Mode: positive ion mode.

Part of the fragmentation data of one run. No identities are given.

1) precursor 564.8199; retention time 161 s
556.3098 [7%] / 544.2674 [6%] / 507.9947 [6%] / 481.2605 [9%] /
452.2300 [6%] / 445.2215 [6%] / 410.2022 [6%] / 375.1982 [8%] /
357.1324 [7%] / 349.1753 [11%] / 323.1808 [7%] / 321.1153 [6%] /
305.1626 [14%] / 283.1824 [9%] / 261.1201 [11%] / 243.1172 [10%] /
241.1124 [5%] / 239.1544 [8%] / 208.0975 [6%] / 199.1050 [7%] /
183.0733 [7%] / 177.1084 [11%] / 160.0587 [6%] / 137.0563 [6%] /
135.1079 [8%] / 133.0854 [69%] / 129.0564 [8%] / 127.0474 [6%] /
107.0417 [6%] / 95.0507 [6%] / 93.0348 [6%] / 90.0636 [5%] /
89.1148 [5%] / 89.0595 [100%] / 87.0472 [7%]

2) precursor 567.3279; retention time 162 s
565.2866 [21%] / 564.7898 [42%] / 564.2921 [64%] / 542.2780 [18%] /
525.3015 [11%] / 463.2502 [12%] / 444.1937 [11%] / 437.2428 [14%] /
435.2180 [11%] / 419.2361 [15%] / 394.0681 [11%] / 393.2197 [26%] /
358.1985 [11%] / 349.1795 [23%] / 331.1772 [15%] / 317.0693 [13%] /
296.1490 [12%] / 283.1762 [20%] / 281.0537 [12%] / 257.1249 [12%] /
243.1093 [16%] / 231.1162 [12%] / 228.1281 [11%] / 223.1503 [11%] /
207.0509 [15%] / 188.1423 [14%] / 177.1134 [51%] / 166.0899 [12%] /
163.0260 [12%] / 137.0596 [18%] / 134.0888 [11%] / 133.0874 [81%] /
111.0140 [13%] / 103.0400 [11%] / 89.0595 [100%] / 87.0455 [30%]

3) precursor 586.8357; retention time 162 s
569.3129 [13%] / 567.3210 [10%] / 564.2833 [11%] / 548.2686 [18%] /
547.2700 [12%] / 466.1971 [12%] / 437.2368 [19%] / 410.1815 [10%] /
393.2072 [23%] / 350.6860 [11%] / 331.0987 [9%] / 320.0695 [10%] /
305.1525 [10%] / 301.1563 [10%] / 299.0424 [10%] / 267.1810 [9%] /
265.1395 [10%] / 262.1372 [11%] / 239.1461 [13%] / 218.1107 [10%] /
207.0533 [15%] / 203.0291 [11%] / 195.1218 [27%] / 189.0436 [14%] /
177.1138 [21%] / 175.0946 [9%] / 133.1108 [13%] / 133.0855 [69%] /
127.1041 [12%] / 121.0892 [14%] / 115.0727 [9%] / 109.0559 [10%] /
95.0541 [11%] / 89.0601 [100%] / 87.0409 [10%] / 81.0359 [19%]

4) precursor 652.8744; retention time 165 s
617.3251 [13%] / 590.1873 [13%] / 537.2867 [14%] / 533.1699 [11%] /
524.2435 [12%] / 481.2527 [14%] / 454.7326 [14%] / 447.8831 [15%] /
437.2354 [48%] / 393.2009 [21%] / 365.1408 [11%] / 331.2686 [11%] /
329.1553 [12%] / 327.2058 [15%] / 327.1754 [14%] / 321.1233 [17%] /
310.0767 [15%] / 305.1604 [15%] / 283.1572 [22%] / 277.0933 [47%] /
272.1506 [26%] / 265.1658 [14%] / 251.1065 [12%] / 247.0716 [13%] /
243.1208 [17%] / 239.1428 [11%] / 233.0658 [11%] / 207.0547 [11%] /
195.1220 [17%] / 177.1102 [52%] / 175.0949 [28%] / 155.0732 [16%] /
133.0847 [47%] / 123.1136 [14%] / 103.0693 [17%] / 89.0599 [100%]

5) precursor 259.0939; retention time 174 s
259.0950 [100%] / 231.1502 [7%] / 214.0177 [8%] / 212.0752 [10%] /
206.0252 [13%] / 193.0134 [7%] / 184.0531 [8%] / 179.0549 [7%] /
177.0164 [10%] / 165.0829 [9%] / 153.0050 [6%] / 151.0415 [8%] /
147.0510 [10%] / 144.0789 [9%] / 139.0511 [6%] / 120.0379 [9%]

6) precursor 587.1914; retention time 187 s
551.1599 [11%] / 465.1407 [15%] / 464.1409 [12%] / 463.1373 [31%] /
463.1033 [12%] / 433.1288 [10%] / 405.1290 [15%] / 389.0862 [10%] /
386.2059 [10%] / 371.0905 [24%] / 346.1831 [10%] / 339.0851 [26%] /
307.0670 [15%] / 283.0930 [17%] / 281.0858 [18%] / 268.0927 [13%] /
265.0937 [18%] / 259.0962 [12%] / 256.0678 [11%] / 250.0613 [12%] /
235.1376 [11%] / 233.0337 [10%] / 223.0697 [11%] / 211.0767 [11%] /
205.0605 [14%] / 193.1048 [11%] / 176.0640 [10%] / 171.0432 [11%] /
169.0732 [9%] / 151.0387 [100%] / 148.0393 [10%] / 141.0688 [10%] /
139.0372 [10%] / 137.0615 [27%] / 97.9906 [9%] / 77.0411 [13%]

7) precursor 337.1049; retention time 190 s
337.1055 [100%] / 335.2305 [10%] / 333.1740 [10%] / 331.2143 [9%] /
324.2119 [7%] / 324.1354 [10%] / 322.0300 [7%] / 319.1060 [15%] /
317.0359 [7%] / 314.9839 [8%] / 313.0898 [5%] / 311.6989 [6%] /
303.1902 [6%] / 297.0461 [5%] / 281.2344 [7%] / 277.0133 [8%] /
271.1729 [10%] / 270.1996 [9%] / 267.1642 [5%] / 245.0809 [10%] /
242.0330 [6%] / 239.1315 [8%] / 202.1367 [8%] / 186.0484 [7%] /
182.0140 [10%] / 178.9954 [8%] / 178.0174 [5%] / 173.0968 [7%] /
163.1490 [6%] / 161.1350 [14%] / 158.0104 [8%]

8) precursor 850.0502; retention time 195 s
850.0427 [8%] / 808.9965 [21%] / 808.0016 [100%] / 695.9806 [10%] /
693.9886 [5%] / 685.2025 [6%] / 675.9658 [11%] / 610.0597 [6%] /
609.1832 [7%] / 583.9769 [12%] / 576.2446 [6%] / 563.9709 [5%] /
560.8915 [6%] / 543.9518 [9%] / 472.1349 [6%] / 437.2270 [6%] /
412.1993 [7%] / 411.9430 [6%] / 377.1662 [5%] / 359.9403 [11%] /
320.9171 [7%] / 299.9275 [6%] / 298.1357 [6%] / 269.1314 [5%] /
266.9303 [10%] / 248.9238 [13%] / 247.9394 [7%] / 246.9243 [28%] /
245.9340 [19%] / 223.1400 [5%] / 212.9193 [5%] / 212.1127 [5%] /
210.9154 [5%] / 182.9575 [7%] / 175.9852 [7%] / 151.0436 [14%]

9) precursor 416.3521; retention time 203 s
416.3557 [100%] / 399.3427 [8%] / 398.3335 [14%] / 382.9749 [4%] /
382.2132 [5%] / 376.0844 [8%] / 360.2390 [8%] / 326.9933 [5%] /
308.0356 [6%] / 271.0356 [4%] / 252.1882 [15%] / 250.0909 [7%] /
244.0925 [4%] / 203.0553 [6%] / 194.9945 [7%] / 184.0444 [5%] /
172.1221 [10%] / 161.1254 [14%] / 159.1199 [8%] / 145.1048 [6%]

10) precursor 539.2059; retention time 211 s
539.2110 [13%] / 521.2003 [13%] / 498.4931 [12%] / 376.1211 [10%] /
349.1534 [13%] / 347.1335 [19%] / 345.1081 [16%] / 335.1252 [14%] /
333.1139 [17%] / 327.0961 [11%] / 322.1288 [10%] / 321.1566 [10%] /
321.1060 [32%] / 317.1185 [26%] / 307.0944 [14%] / 306.0884 [12%] /
304.1044 [14%] / 303.0981 [18%] / 295.1219 [12%] / 291.0995 [13%] /
291.0591 [10%] / 285.0891 [14%] / 260.0779 [10%] / 249.0589 [9%] /
229.1082 [9%] / 191.0699 [32%] / 175.0759 [35%] / 165.0870 [9%] /
151.0383 [100%] / 137.0915 [12%] / 137.0572 [43%] / 129.0720 [9%] /
124.9985 [17%] / 122.0352 [14%] / 84.0789 [10%] / 80.9455 [9%]

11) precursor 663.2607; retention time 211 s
663.2603 [14%] / 539.2033 [9%] / 521.1885 [12%] / 511.2052 [15%] /
483.1738 [12%] / 347.1294 [21%] / 335.1224 [8%] / 323.1272 [9%] /
322.1154 [9%] / 320.0974 [12%] / 317.1258 [16%] / 315.1093 [15%] /
311.1036 [9%] / 309.1170 [17%] / 305.0800 [15%] / 298.1160 [20%] /
297.1137 [49%] / 293.0815 [9%] / 292.1068 [9%] / 278.0904 [13%] /
274.2787 [12%] / 265.0817 [12%] / 255.0768 [9%] / 243.0821 [12%] /
235.0766 [9%] / 234.0694 [10%] / 201.0906 [10%] / 191.0698 [27%] /
175.0737 [20%] / 163.0739 [11%] / 152.0438 [11%] / 151.0389 [66%] /
139.0528 [10%] / 138.0633 [10%] / 137.0592 [100%] / 122.0367 [17%]

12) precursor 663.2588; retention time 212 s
539.2021 [7%] / 521.1959 [8%] / 511.2194 [9%] / 472.1777 [5%] /
347.1357 [6%] / 345.1410 [6%] / 344.1003 [5%] / 335.1253 [11%] /
333.1097 [5%] / 323.1233 [13%] / 321.1084 [8%] / 317.1196 [6%] /
315.1270 [9%] / 309.1106 [5%] / 304.1143 [6%] / 303.1044 [5%] /
301.0945 [6%] / 298.1086 [7%] / 297.1106 [39%] / 287.1111 [11%] /
265.0911 [9%] / 260.0926 [8%] / 254.0901 [7%] / 247.0728 [7%] /
237.0889 [8%] / 221.0670 [5%] / 218.0706 [6%] / 191.0698 [16%] /
189.0929 [6%] / 184.0556 [7%] / 177.0673 [8%] / 173.0604 [8%] /
153.0539 [10%] / 151.0376 [35%] / 137.0588 [100%] / 131.0484 [6%]

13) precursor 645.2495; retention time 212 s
645.2485 [7%] / 522.1962 [8%] / 521.1885 [18%] / 347.1258 [10%] /
336.1322 [7%] / 335.1276 [16%] / 333.1111 [13%] / 321.1094 [17%] /
306.0951 [11%] / 303.1014 [8%] / 299.1246 [15%] / 298.1138 [22%] /
297.1116 [100%] / 282.0887 [12%] / 277.0842 [9%] / 267.1006 [11%] /
266.0945 [8%] / 265.0857 [15%] / 261.0893 [10%] / 253.0819 [9%] /
248.0824 [9%] / 237.0916 [10%] / 234.0621 [13%] / 223.0750 [10%] /
211.0766 [8%] / 206.0680 [9%] / 205.0630 [13%] / 201.0907 [24%] /
187.0741 [12%] / 177.0682 [10%] / 176.0690 [11%] / 175.0747 [7%] /
170.0742 [7%] / 166.0732 [7%] / 165.0711 [12%] / 137.0601 [25%]

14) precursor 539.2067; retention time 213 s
539.1991 [19%] / 511.1981 [15%] / 507.4944 [14%] / 359.1291 [17%] /
351.1449 [12%] / 349.1424 [20%] / 348.1316 [16%] / 347.1297 [29%] /
335.1187 [15%] / 335.0861 [16%] / 333.1120 [36%] / 328.1158 [12%] /
321.1114 [22%] / 321.0822 [15%] / 318.1237 [16%] / 317.1169 [24%] /
316.1023 [19%] / 315.0992 [12%] / 307.0946 [22%] / 303.1001 [17%] /
300.0812 [14%] / 297.0884 [23%] / 289.0791 [14%] / 285.0920 [17%] /
283.0755 [15%] / 259.0742 [12%] / 255.0824 [27%] / 243.0810 [17%] /
239.0849 [14%] / 191.0729 [85%] / 189.0664 [15%] / 187.0762 [30%] /
175.0743 [46%] / 151.0381 [52%] / 137.0580 [100%] / 115.0512 [15%]

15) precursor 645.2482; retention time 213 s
645.2444 [17%] / 521.1973 [28%] / 507.1721 [4%] / 495.1817 [7%] /
469.1644 [4%] / 350.1528 [5%] / 349.1418 [8%] / 347.1317 [10%] /
335.1270 [26%] / 333.1112 [9%] / 323.1316 [7%] / 321.1170 [12%] /
309.1100 [5%] / 307.0987 [7%] / 304.1050 [4%] / 303.0987 [8%] /
299.1247 [8%] / 298.1205 [14%] / 297.1130 [100%] / 282.0844 [7%] /
278.0952 [5%] / 277.0889 [7%] / 277.0580 [4%] / 266.0915 [4%] /
265.0872 [5%] / 247.0742 [4%] / 233.0707 [4%] / 221.0650 [4%] /
203.0827 [4%] / 201.0902 [13%] / 188.0799 [5%] / 187.0769 [6%] /
186.0694 [4%] / 175.0736 [6%] / 165.0674 [5%] / 137.0596 [25%]

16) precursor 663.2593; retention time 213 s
539.2134 [25%] / 522.1993 [11%] / 511.1949 [11%] / 483.1889 [12%] /
361.1404 [13%] / 347.1263 [12%] / 339.1252 [12%] / 336.1330 [13%] /
335.0705 [11%] / 323.1177 [12%] / 321.1143 [15%] / 320.1004 [17%] /
303.0994 [12%] / 300.0747 [11%] / 298.1189 [11%] / 297.1125 [44%] /
286.0976 [10%] / 285.1057 [10%] / 265.0902 [12%] / 257.0976 [10%] /
250.0619 [15%] / 248.0830 [15%] / 235.0756 [13%] / 230.0800 [12%] /
229.0997 [10%] / 226.0763 [15%] / 222.0627 [12%] / 219.0795 [10%] /
205.0677 [15%] / 191.0717 [15%] / 187.0749 [17%] / 167.0837 [14%] /
163.0745 [18%] / 151.0385 [60%] / 137.0583 [100%] / 122.0361 [17%]

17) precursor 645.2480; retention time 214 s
645.2459 [9%] / 495.1827 [10%] / 483.1935 [9%] / 481.1659 [13%] /
443.1473 [10%] / 398.1666 [9%] / 336.1357 [10%] / 335.1193 [12%] /
333.1071 [10%] / 328.1073 [10%] / 323.1707 [11%] / 321.1157 [12%] /
309.1086 [17%] / 307.0996 [12%] / 303.0899 [10%] / 300.1357 [15%] /
299.1177 [20%] / 298.1156 [35%] / 297.1145 [100%] / 271.0839 [10%] /
266.0941 [13%] / 265.0847 [10%] / 256.1010 [12%] / 247.0787 [13%] /
244.0896 [12%] / 239.0692 [15%] / 233.0576 [14%] / 218.0714 [16%] /
217.0638 [12%] / 211.0762 [14%] / 195.0828 [11%] / 187.0723 [13%] /
178.0794 [12%] / 177.0673 [16%] / 138.0649 [9%] / 137.0586 [56%]

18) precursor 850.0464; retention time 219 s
818.7889 [9%] / 809.0108 [26%] / 807.9998 [100%] / 740.6544 [8%] /
703.2629 [9%] / 695.9752 [9%] / 676.0000 [13%] / 675.9431 [9%] /
655.9832 [18%] / 627.9674 [13%] / 563.9810 [10%] / 556.3102 [8%] /
543.9572 [22%] / 503.2614 [10%] / 494.2194 [11%] / 480.2103 [8%] /
480.0048 [10%] / 452.2223 [9%] / 432.9458 [8%] / 361.1473 [12%] /
341.9389 [9%] / 339.9410 [14%] / 328.9685 [9%] / 327.9831 [8%] /
309.1208 [9%] / 289.9749 [11%] / 277.9241 [11%] / 277.0819 [9%] /
258.9200 [10%] / 225.9325 [13%] / 212.9168 [10%] / 210.9212 [10%] /
174.0244 [9%] / 171.0876 [12%] / 161.0808 [11%] / 125.9958 [13%]

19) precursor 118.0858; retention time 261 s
118.0865 [100%] / 98.9787 [7%]

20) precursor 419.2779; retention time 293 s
419.2787 [100%] / 416.0403 [7%] / 399.3291 [16%] / 379.8826 [4%] /
327.2605 [7%] / 317.0843 [12%] / 274.9218 [4%] / 266.0361 [10%] /
249.1835 [9%] / 231.0499 [14%] / 222.1651 [9%] / 187.1527 [6%] /
177.0558 [9%] / 165.1683 [11%] / 125.0192 [6%] / 107.0854 [10%] /
95.0863 [7%]

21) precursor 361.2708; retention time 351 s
361.2741 [100%] / 341.3656 [6%] / 317.0859 [5%] / 271.0705 [6%] /
197.0784 [8%] / 127.0778 [6%] / 115.0941 [7%] / 98.9749 [7%] /
95.0898 [9%] / 76.0476 [7%]

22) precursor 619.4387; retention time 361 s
619.4415 [100%] / 604.4922 [3%] / 541.0123 [3%] / 505.3303 [5%] /
502.7346 [5%] / 459.1845 [5%] / 457.9916 [6%] / 455.9828 [3%] /
436.9818 [4%] / 417.0142 [3%] / 413.9803 [4%] / 408.1284 [4%] /
370.9619 [4%] / 352.9449 [7%] / 327.9624 [5%] / 321.0886 [5%] /
309.9727 [5%] / 291.9362 [6%] / 289.9120 [6%] / 273.1732 [5%] /
267.9247 [4%] / 266.9326 [3%] / 247.9364 [3%] / 245.9478 [4%] /
243.2181 [4%] / 241.9416 [3%] / 226.9752 [4%] / 221.1023 [4%] /
199.1479 [4%] / 167.9372 [7%] / 165.0437 [5%] / 135.0834 [5%] /
125.9883 [6%] / 123.9946 [5%] / 120.9850 [7%]

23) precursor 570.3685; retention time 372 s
570.3676 [100%] / 568.3794 [3%] / 568.3076 [1%] / 567.8948 [5%] /
567.3974 [2%] / 567.3527 [3%] / 567.2968 [1%] / 556.8838 [1%] /
548.8699 [2%] / 548.3795 [1%] / 548.3487 [2%] / 547.8663 [1%] /
545.8846 [1%] / 535.3954 [1%] / 526.3376 [1%] / 525.2911 [1%] /
439.2535 [1%] / 330.2519 [1%] / 254.1462 [2%] / 232.1292 [2%] /
221.1363 [2%] / 188.0990 [1%] / 177.1164 [3%] / 167.0898 [1%] /
166.0917 [5%] / 144.0744 [3%] / 133.0880 [1%] / 90.0636 [1%] /
89.0604 [3%]

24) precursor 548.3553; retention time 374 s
548.3536 [100%] / 546.3466 [3%] / 545.3972 [5%] / 545.3561 [2%] /
545.3201 [3%] / 544.8284 [3%] / 536.6889 [3%] / 528.5024 [4%] /
523.2685 [4%] / 521.2920 [2%] / 515.2352 [3%] / 499.3608 [3%] /
496.6725 [3%] / 494.9651 [4%] / 494.8003 [2%] / 480.9870 [2%] /
479.2319 [5%] / 461.1071 [2%] / 439.3288 [3%] / 392.2173 [3%] /
391.9604 [3%] / 391.8831 [3%] / 347.1295 [2%] / 333.1836 [3%] /
330.6916 [3%] / 329.3116 [3%] / 283.1809 [5%] / 231.8772 [3%] /
213.1344 [4%] / 206.1077 [3%] / 151.1507 [3%] / 151.1140 [3%] /
133.9766 [3%] / 102.0618 [3%] / 95.0113 [3%] / 89.0623 [3%]

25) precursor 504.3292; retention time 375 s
504.3279 [100%] / 502.3575 [2%] / 501.2582 [1%] / 464.2664 [2%] /
443.2122 [2%] / 437.1571 [1%] / 421.2455 [1%] / 329.3286 [2%] /
232.1406 [2%] / 221.1351 [3%] / 218.0986 [2%] / 210.1244 [2%] /
208.0145 [2%] / 199.0878 [1%] / 197.2282 [2%] / 190.0884 [2%] /
188.1018 [2%] / 178.1143 [1%] / 177.1159 [4%] / 170.0300 [2%] /
146.0947 [2%] / 133.0846 [11%] / 124.0801 [3%] / 113.1291 [2%] /
111.1231 [1%] / 102.0693 [1%] / 98.1052 [1%] / 90.0620 [2%] /
89.0603 [8%] / 85.1026 [2%]

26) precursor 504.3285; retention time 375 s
504.3281 [100%] / 502.3771 [1%] / 502.3307 [2%] / 501.3756 [2%] /
501.3218 [2%] / 493.8455 [1%] / 463.2593 [1%] / 418.2515 [1%] /
378.2158 [1%] / 271.1133 [1%] / 263.2021 [1%] / 254.1417 [1%] /
221.1239 [1%] / 210.1196 [1%] / 188.0985 [1%] / 177.1131 [1%] /
168.1042 [1%] / 166.0919 [2%] / 155.0991 [1%] / 144.0776 [3%] /
133.0855 [2%] / 131.0696 [1%] / 124.0792 [1%] / 102.0660 [1%] /
90.0622 [1%] / 89.0594 [1%]

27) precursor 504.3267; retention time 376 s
504.3263 [100%] / 501.3684 [5%] / 501.3310 [3%] / 501.2545 [2%] /
486.1296 [2%] / 482.3104 [7%] / 469.3352 [2%] / 352.0054 [3%] /
321.3231 [3%] / 319.1919 [3%] / 289.9384 [3%] / 289.1770 [7%] /
286.2037 [4%] / 283.1790 [3%] / 251.1707 [4%] / 188.1049 [4%] /
164.1064 [3%] / 147.0759 [4%] / 144.0712 [4%] / 133.0879 [8%] /
125.0696 [3%] / 118.0940 [5%] / 85.1022 [3%]

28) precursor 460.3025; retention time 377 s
460.3000 [100%] / 458.3548 [1%] / 458.2890 [1%] / 457.7982 [1%] /
457.5431 [1%] / 457.3492 [1%] / 457.2968 [1%] / 401.2625 [1%] /
399.2050 [1%] / 377.2216 [1%] / 356.0758 [1%] / 329.6978 [1%] /
325.2729 [1%] / 265.1583 [1%] / 241.2619 [1%] / 223.0159 [1%] /
222.1404 [1%] / 221.1395 [2%] / 210.1157 [1%] / 195.0736 [1%] /
177.1129 [5%] / 166.0903 [3%] / 155.0967 [1%] / 144.0775 [1%] /
133.0860 [3%] / 129.0841 [1%] / 111.0724 [1%] / 107.0666 [1%] /
102.0674 [2%] / 89.0600 [7%] / 80.0559 [1%]

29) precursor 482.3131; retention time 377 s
482.3139 [100%] / 479.3061 [4%] / 479.2619 [6%] / 463.2333 [2%] /
365.1212 [2%] / 361.2016 [3%] / 351.1858 [4%] / 333.1927 [6%] /
299.0729 [2%] / 290.8995 [3%] / 259.1635 [3%] / 239.0834 [4%] /
197.2214 [3%] / 144.0753 [9%] / 133.0881 [2%] / 89.0596 [6%] /
85.0996 [3%]

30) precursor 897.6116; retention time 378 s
897.6108 [100%] / 895.6697 [1%] / 894.6603 [1%] / 893.6432 [4%] /
669.2094 [1%] / 662.9879 [1%] / 642.0228 [1%] / 589.1349 [1%] /
560.3024 [1%] / 559.6584 [1%] / 555.6918 [1%] / 534.8049 [1%] /
526.1859 [1%] / 520.2548 [2%] / 519.2572 [1%] / 516.3807 [1%] /
509.1958 [1%] / 439.3666 [1%] / 401.2690 [1%] / 394.8770 [1%] /
386.7605 [1%] / 347.1774 [1%] / 346.7726 [1%] / 300.7946 [1%] /
287.2932 [1%] / 265.8122 [1%] / 265.1811 [1%] / 250.9971 [1%] /
226.0694 [1%] / 198.2201 [1%] / 185.0787 [1%] / 165.1025 [1%] /
135.1142 [1%] / 108.0526 [1%] / 90.0637 [1%] / 85.1014 [1%]

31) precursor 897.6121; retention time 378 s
897.6117 [100%] / 894.6725 [2%] / 893.6563 [8%] / 878.6328 [1%] /
877.6320 [1%] / 876.6338 [1%] / 861.1813 [1%] / 855.0252 [1%] /
849.8772 [1%] / 809.5745 [1%] / 744.5710 [1%] / 694.2736 [1%] /
668.0493 [1%] / 569.1971 [1%] / 556.4188 [1%] / 520.2714 [1%] /
519.2462 [1%] / 515.2383 [1%] / 438.2951 [1%] / 398.8937 [1%] /
308.8855 [1%] / 307.2635 [1%] / 295.1998 [1%] / 295.1526 [1%] /
285.2858 [1%] / 259.1275 [1%] / 223.0783 [1%] / 215.9389 [1%] /
209.0792 [1%] / 205.1340 [1%] / 164.9194 [1%] / 155.0749 [1%] /
134.0900 [1%] / 133.0833 [1%] / 107.0674 [1%] / 97.0658 [1%]

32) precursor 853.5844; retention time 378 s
853.5878 [100%] / 850.6542 [1%] / 850.6054 [1%] / 849.6411 [3%] /
811.2241 [1%] / 810.0132 [1%] / 809.0077 [1%] / 807.9985 [8%] /
795.0760 [1%] / 695.9869 [1%] / 675.9674 [2%] / 563.9548 [1%] /
541.9626 [1%] / 497.2833 [1%] / 471.1999 [1%] / 451.9492 [1%] /
402.2638 [1%] / 377.9043 [1%] / 359.9324 [1%] / 357.4138 [2%] /
333.2709 [1%] / 299.9372 [1%] / 285.2324 [1%] / 280.1518 [1%] /
266.9224 [1%] / 264.1250 [1%] / 245.9298 [2%] / 243.9459 [1%] /
231.0082 [1%] / 229.1075 [1%] / 223.0603 [1%] / 212.9092 [1%] /
175.9875 [1%] / 151.0086 [1%] / 133.0852 [1%] / 89.0576 [2%]

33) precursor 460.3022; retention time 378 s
460.3020 [100%] / 457.8017 [4%] / 457.3579 [5%] / 416.2048 [2%] /
413.2806 [4%] / 401.3067 [5%] / 401.2628 [4%] / 389.2990 [2%] /
384.1979 [2%] / 295.2011 [3%] / 281.1827 [4%] / 259.1952 [3%] /
255.1225 [2%] / 237.1270 [4%] / 201.1598 [2%] / 197.0801 [3%] /
179.1264 [3%] / 177.1114 [9%] / 168.1084 [5%] / 133.0775 [3%] /
109.1073 [5%] / 89.0604 [4%]

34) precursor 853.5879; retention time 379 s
853.5866 [100%] / 851.0767 [1%] / 850.6378 [1%] / 850.0040 [1%] /
849.6301 [3%] / 832.5923 [1%] / 810.0375 [1%] / 808.9994 [1%] /
808.0007 [8%] / 736.3069 [1%] / 723.9205 [1%] / 675.9706 [1%] /
543.9633 [1%] / 520.2687 [1%] / 485.3108 [1%] / 449.9558 [1%] /
393.2322 [1%] / 379.2648 [1%] / 287.1586 [1%] / 245.9412 [1%] /
182.0823 [1%] / 161.1156 [1%] / 133.0888 [1%] / 89.0599 [2%]

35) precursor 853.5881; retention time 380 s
853.5853 [100%] / 851.2329 [2%] / 851.0623 [2%] / 850.0844 [3%] /
849.6594 [3%] / 832.6537 [2%] / 809.0045 [3%] / 807.9944 [24%] /
759.2789 [2%] / 689.7897 [2%] / 606.4092 [2%] / 583.9802 [2%] /
543.9611 [4%] / 440.9088 [3%] / 431.9532 [2%] / 367.2716 [2%] /
351.0632 [2%] / 330.3031 [2%] / 309.2673 [2%] / 307.1133 [2%] /
299.9223 [2%] / 292.8835 [2%] / 285.0189 [2%] / 284.1442 [3%] /
273.0498 [2%] / 268.0902 [2%] / 245.9362 [3%] / 236.9602 [2%] /
230.1111 [2%] / 213.1016 [2%] / 207.9588 [2%] / 196.9464 [2%] /
176.0189 [2%] / 129.9426 [2%] / 107.0693 [2%] / 89.0638 [6%]

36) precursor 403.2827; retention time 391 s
403.2819 [100%] / 401.2928 [4%] / 344.2587 [4%] / 241.0104 [16%] /
227.0322 [2%] / 224.1678 [7%] / 181.1302 [6%] / 109.1438 [8%] /
109.1026 [5%]

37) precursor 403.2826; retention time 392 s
403.2796 [100%] / 401.2186 [4%] / 321.8385 [5%] / 246.0412 [4%] /
224.1747 [5%] / 223.0360 [10%] / 212.0916 [5%] / 173.1458 [5%] /
156.0818 [5%] / 125.0212 [5%] / 115.0440 [5%] / 97.0624 [6%] /
74.9375 [6%]

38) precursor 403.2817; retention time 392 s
403.2801 [100%] / 401.3244 [5%] / 401.1810 [4%] / 370.7670 [5%] /
350.9026 [7%] / 319.0613 [5%] / 210.9548 [8%] / 191.1315 [5%] /
171.0807 [4%] / 167.1370 [6%] / 137.0531 [5%] / 80.9507 [5%]

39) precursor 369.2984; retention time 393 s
369.2984 [100%] / 367.2657 [10%] / 367.1527 [8%] / 367.1216 [10%] /
320.9283 [13%] / 247.1985 [8%] / 224.9695 [11%] / 180.0730 [9%] /
163.1061 [9%] / 135.1206 [9%] / 134.0907 [18%] / 133.9787 [16%] /
102.9676 [10%] / 95.0856 [9%] / 83.0940 [12%]

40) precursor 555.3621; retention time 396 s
555.3616 [100%] / 552.4346 [1%] / 552.2543 [1%] / 544.8769 [3%] /
544.8069 [1%] / 541.8795 [1%] / 530.5064 [2%] / 494.9878 [2%] /
459.9038 [1%] / 439.2469 [2%] / 438.2328 [2%] / 377.1913 [3%] /
371.2436 [2%] / 368.9934 [2%] / 288.1352 [1%] / 285.7957 [2%] /
254.1397 [2%] / 249.0136 [2%] / 237.1481 [1%] / 222.1415 [2%] /
210.1108 [1%] / 199.0958 [2%] / 188.1040 [2%] / 179.0716 [1%] /
177.1160 [3%] / 169.0996 [2%] / 166.0898 [5%] / 153.9394 [1%] /
147.0248 [2%] / 144.0792 [4%] / 135.9723 [2%] / 119.9644 [1%] /
117.9576 [3%]
